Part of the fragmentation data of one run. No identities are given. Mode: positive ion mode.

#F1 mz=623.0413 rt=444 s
mz, rel. int.
125.992, 0.058
287.947, 0.055
329.962, 0.053
331.957, 0.071
333.953, 0.045
353.954, 0.053
373.965, 0.044
393.973, 0.145
413.975, 0.139
415.974, 0.139
455.988, 0.118
457.984, 0.079
475.993, 0.218
476.996, 0.048
477.988, 0.408
478.992, 0.049
540.008, 1.000
540.999, 0.113
558.020, 0.311
559.018, 0.051

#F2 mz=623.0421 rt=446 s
mz, rel. int.
331.953, 0.093
351.959, 0.072
373.959, 0.050
393.973, 0.298
395.965, 0.062
413.974, 0.129
415.977, 0.180
455.990, 0.148
457.987, 0.077
475.991, 0.176
477.990, 0.512
540.006, 1.000
541.011, 0.111
558.017, 0.429

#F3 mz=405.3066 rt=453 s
mz, rel. int.
151.076, 1.000
152.080, 0.231
191.106, 0.202
318.180, 0.036

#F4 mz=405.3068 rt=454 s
mz, rel. int.
95.086, 0.032
105.068, 0.025
123.081, 0.076
151.076, 1.000
152.079, 0.108
172.999, 0.030
191.109, 0.204

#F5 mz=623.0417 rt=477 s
mz, rel. int.
289.941, 0.058
291.939, 0.048
331.954, 0.075
353.955, 0.070
393.971, 0.134
395.972, 0.074
413.978, 0.125
415.974, 0.139
455.988, 0.161
456.997, 0.055
475.996, 0.207
477.990, 0.388
540.006, 1.000
541.008, 0.143
558.018, 0.408

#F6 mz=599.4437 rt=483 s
mz, rel. int.
253.116, 0.035
319.194, 0.413
320.196, 0.074
325.210, 0.088
337.205, 1.000
338.209, 0.128
355.210, 0.117
577.260, 0.045

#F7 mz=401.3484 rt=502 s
mz, rel. int.
81.070, 0.049
109.065, 0.066
121.064, 0.034
123.044, 0.046
137.060, 1.000
138.062, 0.112
151.077, 0.047
162.068, 0.034
163.075, 0.043
177.092, 0.205
191.109, 0.064

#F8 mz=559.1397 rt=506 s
mz, rel. int.
226.044, 0.879
299.067, 0.644
357.076, 1.000
423.241, 0.583
426.811, 0.496

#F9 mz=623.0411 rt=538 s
mz, rel. int.
289.944, 0.053
331.954, 0.087
351.960, 0.046
393.971, 0.091
413.978, 0.109
415.972, 0.130
455.990, 0.095
457.988, 0.045
475.992, 0.134
477.987, 0.230
540.007, 0.781
541.010, 0.076
558.014, 0.185
623.033, 1.000

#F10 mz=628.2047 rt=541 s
mz, rel. int.
223.064, 0.417
224.062, 0.137
225.045, 0.144
281.052, 0.134
284.822, 0.104
285.005, 0.240
286.002, 0.137
299.060, 0.478
300.064, 0.295
301.056, 0.113
341.019, 0.149
343.127, 0.127
355.070, 1.000
356.069, 0.500
357.073, 0.205
359.030, 0.295
360.020, 0.122
371.101, 0.500
372.103, 0.167
373.082, 0.160
429.084, 0.125

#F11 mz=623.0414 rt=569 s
mz, rel. int.
269.937, 0.044
331.951, 0.090
351.959, 0.080
353.957, 0.042
373.964, 0.052
393.972, 0.159
413.980, 0.152
415.972, 0.121
455.984, 0.131
475.992, 0.207
477.992, 0.329
478.989, 0.040
540.006, 1.000
541.010, 0.103
558.018, 0.250
559.020, 0.044

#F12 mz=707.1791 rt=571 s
mz, rel. int.
80.949, 0.010
91.056, 0.010
167.058, 0.014
184.898, 0.011
197.078, 0.009
223.062, 0.012
224.063, 0.017
225.041, 0.014
226.062, 0.011
281.051, 0.013
283.049, 0.010
299.063, 0.021
301.060, 0.012
355.070, 0.017
356.072, 0.020
357.070, 0.036
359.030, 0.017
360.033, 0.013
361.019, 0.010
365.154, 0.010
371.102, 0.009
372.101, 0.010
373.096, 0.020
429.092, 0.010
430.081, 0.011
431.090, 0.019
446.718, 0.010
707.169, 1.000

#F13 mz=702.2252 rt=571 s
mz, rel. int.
73.049, 0.186
158.976, 0.082
221.084, 0.117
223.064, 0.456
224.068, 0.141
239.099, 0.090
281.052, 0.232
282.054, 0.137
285.012, 0.334
286.006, 0.114
287.007, 0.094
297.082, 0.136
298.088, 0.127
299.064, 0.454
341.022, 0.232
355.070, 1.000
356.070, 0.708
357.067, 0.172
359.027, 0.362
360.037, 0.126
371.103, 0.280
372.101, 0.276
373.099, 0.101
429.091, 0.239
430.094, 0.105
431.084, 0.096
445.122, 0.132
533.256, 0.081

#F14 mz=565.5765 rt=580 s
mz, rel. int.
64.979, 0.035
80.948, 0.045
184.888, 0.063
242.855, 0.038
281.292, 0.161
282.280, 1.000
283.282, 0.237
284.282, 0.035
284.815, 0.053
299.304, 0.221
300.316, 0.064
309.327, 0.162
310.311, 0.916
311.312, 0.225
312.319, 0.081
327.334, 0.171

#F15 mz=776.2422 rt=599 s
mz, rel. int.
73.049, 0.097
107.967, 0.109
149.044, 0.175
223.064, 0.436
225.062, 0.076
273.146, 0.067
281.055, 0.158
282.052, 0.114
284.823, 0.070
285.012, 0.187
297.084, 0.206
299.063, 0.556
300.067, 0.108
301.062, 0.126
341.018, 0.113
355.071, 1.000
356.072, 0.515
357.065, 0.302
359.028, 0.362
360.024, 0.158
371.103, 0.795
372.105, 0.246
373.092, 0.229
429.089, 0.339
430.083, 0.177
431.084, 0.093
438.224, 0.102
445.122, 0.085

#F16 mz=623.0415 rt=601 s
mz, rel. int.
269.935, 0.051
289.943, 0.063
290.927, 0.044
331.957, 0.119
351.961, 0.070
353.955, 0.046
393.971, 0.152
411.983, 0.042
413.977, 0.091
415.973, 0.162
455.987, 0.284
457.983, 0.068
475.995, 0.243
477.992, 0.401
479.000, 0.053
540.005, 1.000
541.006, 0.117
558.017, 0.314
559.025, 0.042

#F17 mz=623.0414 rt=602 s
mz, rel. int.
269.941, 0.052
284.814, 0.042
289.947, 0.050
290.930, 0.066
331.955, 0.069
351.964, 0.108
353.948, 0.042
393.971, 0.118
413.979, 0.116
415.978, 0.112
416.959, 0.041
455.991, 0.124
457.989, 0.052
475.992, 0.165
477.988, 0.383
540.005, 1.000
541.009, 0.111
558.016, 0.356

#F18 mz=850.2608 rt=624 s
mz, rel. int.
149.046, 0.088
223.064, 0.239
224.068, 0.082
225.053, 0.085
281.053, 0.179
285.003, 0.066
297.084, 0.311
299.064, 0.238
300.064, 0.110
341.014, 0.071
355.073, 1.000
356.074, 0.401
357.065, 0.353
359.025, 0.293
360.030, 0.093
371.103, 0.764
372.102, 0.411
373.102, 0.225
374.098, 0.068
385.184, 0.077
415.032, 0.054
429.090, 0.461
430.088, 0.179
445.120, 0.234
446.116, 0.122
447.110, 0.096
448.122, 0.068
503.103, 0.081

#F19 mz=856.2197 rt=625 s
mz, rel. int.
223.065, 0.096
224.064, 0.066
225.063, 0.041
297.090, 0.051
298.085, 0.056
299.066, 0.053
300.066, 0.092
301.064, 0.041
302.057, 0.039
341.020, 0.040
355.069, 0.319
356.070, 0.203
357.069, 0.389
358.070, 0.103
359.030, 0.090
359.072, 0.097
371.104, 0.180
372.102, 0.227
373.102, 0.184
374.101, 0.065
429.092, 0.137
430.092, 0.078
431.086, 0.097
445.121, 0.067
446.121, 0.060
447.114, 0.062
505.116, 0.049
856.209, 1.000

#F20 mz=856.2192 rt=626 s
mz, rel. int.
73.049, 0.228
80.947, 0.105
224.068, 0.209
239.097, 0.110
283.053, 0.169
298.078, 0.153
299.079, 0.161
300.062, 0.281
301.065, 0.112
339.141, 0.117
343.023, 0.131
355.069, 0.790
356.069, 0.410
357.067, 1.000
358.068, 0.278
359.028, 0.227
359.067, 0.223
360.035, 0.110
371.108, 0.218
372.099, 0.433
373.105, 0.476
374.095, 0.146
430.080, 0.133
431.087, 0.301
445.129, 0.199
447.117, 0.102
448.117, 0.253
504.101, 0.118

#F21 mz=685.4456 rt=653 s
mz, rel. int.
179.071, 0.080
211.092, 0.054
301.138, 0.055
311.152, 0.055
515.287, 0.075
573.687, 0.055
685.437, 1.000

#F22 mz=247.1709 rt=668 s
mz, rel. int.
66.035, 0.051
76.934, 0.060
83.061, 0.071
107.060, 0.112
117.957, 0.040
124.087, 1.000
125.092, 0.124
135.970, 0.057
148.086, 0.169
165.113, 0.046

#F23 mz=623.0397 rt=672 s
mz, rel. int.
90.978, 0.196
123.043, 0.218
191.101, 0.194
216.923, 0.176
236.004, 0.199
263.127, 0.142
290.932, 0.142
311.154, 0.238
331.953, 0.235
371.967, 0.213
393.972, 0.382
415.975, 0.216
475.992, 0.250
477.987, 0.255
540.006, 1.000
541.007, 0.206
558.008, 0.372
621.448, 0.140
621.508, 0.228
623.031, 0.958

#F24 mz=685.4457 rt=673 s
mz, rel. int.
158.966, 1.000

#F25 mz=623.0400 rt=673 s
mz, rel. int.
64.979, 0.165
90.976, 0.233
115.964, 0.141
181.083, 0.127
216.925, 0.225
223.092, 0.141
226.950, 0.112
237.113, 0.143
251.123, 0.127
261.073, 0.116
280.893, 0.131
281.132, 0.188
309.168, 0.157
335.177, 0.125
393.972, 0.188
413.983, 0.112
455.983, 0.165
540.005, 1.000
558.020, 0.204

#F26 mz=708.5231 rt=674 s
mz, rel. int.
90.977, 0.057
132.985, 0.061
216.930, 0.077
337.145, 0.052
405.188, 0.052
407.210, 0.050
439.202, 0.066
440.202, 0.049
466.262, 0.049
495.269, 0.552
496.269, 0.221
497.281, 0.061
551.330, 0.747
552.333, 0.261
553.329, 0.111
607.388, 1.000
608.391, 0.438
609.400, 0.242
663.455, 0.806
664.454, 0.428
665.469, 0.086

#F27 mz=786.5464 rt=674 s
mz, rel. int.
90.974, 0.070
122.097, 0.321
123.101, 0.088
124.088, 1.000
125.089, 0.103
226.950, 0.078
235.097, 0.043
237.110, 0.062
436.977, 0.039
495.262, 0.079
551.333, 0.301
552.340, 0.052
607.398, 0.402
608.397, 0.163
663.408, 0.050
663.456, 0.227
664.453, 0.147

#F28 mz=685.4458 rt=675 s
mz, rel. int.
685.436, 1.000

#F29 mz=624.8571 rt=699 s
mz, rel. int.
205.049, 0.030
226.952, 0.118
251.124, 0.020
291.159, 0.021
621.544, 0.051
622.029, 1.000
623.037, 0.181
623.336, 0.031

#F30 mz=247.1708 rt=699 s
mz, rel. int.
66.034, 0.088
107.061, 0.109
124.087, 1.000
125.088, 0.122
134.988, 0.048
135.975, 0.053
148.087, 0.254
165.111, 0.070

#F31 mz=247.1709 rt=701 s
mz, rel. int.
66.034, 0.086
83.060, 0.051
107.060, 0.101
124.088, 1.000
125.090, 0.036
148.086, 0.238
165.114, 0.073

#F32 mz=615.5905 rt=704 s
mz, rel. int.
90.977, 1.000
153.054, 0.718
158.965, 0.598
165.092, 0.423
197.078, 0.486
207.958, 0.401
226.952, 0.423
235.128, 0.585
249.142, 0.472
307.148, 0.556
311.161, 0.697
313.173, 0.465
318.139, 0.415
323.167, 0.408
341.163, 0.437
343.224, 0.775
345.134, 0.429
451.002, 0.415
551.313, 0.437

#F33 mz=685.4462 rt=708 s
mz, rel. int.
80.951, 0.025
107.968, 0.028
158.967, 0.048
216.923, 0.037
226.952, 0.073
243.935, 0.025
279.121, 0.023
409.183, 0.029
427.195, 0.021
683.623, 0.023
685.437, 1.000

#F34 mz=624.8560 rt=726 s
mz, rel. int.
158.962, 0.051
200.951, 0.033
216.921, 0.055
226.951, 0.131
413.985, 0.027
415.974, 0.021
477.987, 0.035
540.002, 0.105
622.027, 1.000
623.033, 0.171

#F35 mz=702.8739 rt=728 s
mz, rel. int.
90.978, 0.051
158.964, 0.125
226.952, 1.000
227.956, 0.033
294.939, 0.076
362.927, 0.232
430.914, 0.119

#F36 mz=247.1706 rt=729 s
mz, rel. int.
66.034, 0.035
83.061, 0.074
107.061, 0.109
124.087, 1.000
125.090, 0.069
148.087, 0.178
149.090, 0.022
165.113, 0.042

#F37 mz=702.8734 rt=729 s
mz, rel. int.
90.977, 0.035
158.965, 0.116
226.952, 1.000
227.957, 0.053
294.940, 0.042
362.926, 0.215
363.932, 0.024
430.917, 0.062

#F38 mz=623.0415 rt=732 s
mz, rel. int.
186.963, 0.052
289.947, 0.075
331.956, 0.057
393.969, 0.185
413.981, 0.088
415.969, 0.112
455.988, 0.151
457.980, 0.051
475.994, 0.210
477.989, 0.384
540.005, 1.000
541.008, 0.152
558.019, 0.240

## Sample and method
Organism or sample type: Homo sapiens
Mass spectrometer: maXis
Preparation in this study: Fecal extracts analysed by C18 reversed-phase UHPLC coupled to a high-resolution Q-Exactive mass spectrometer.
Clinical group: inflammatory bowel disease
Material: feces
Dataset: IBD Severity Part 2 Human Samples
Repository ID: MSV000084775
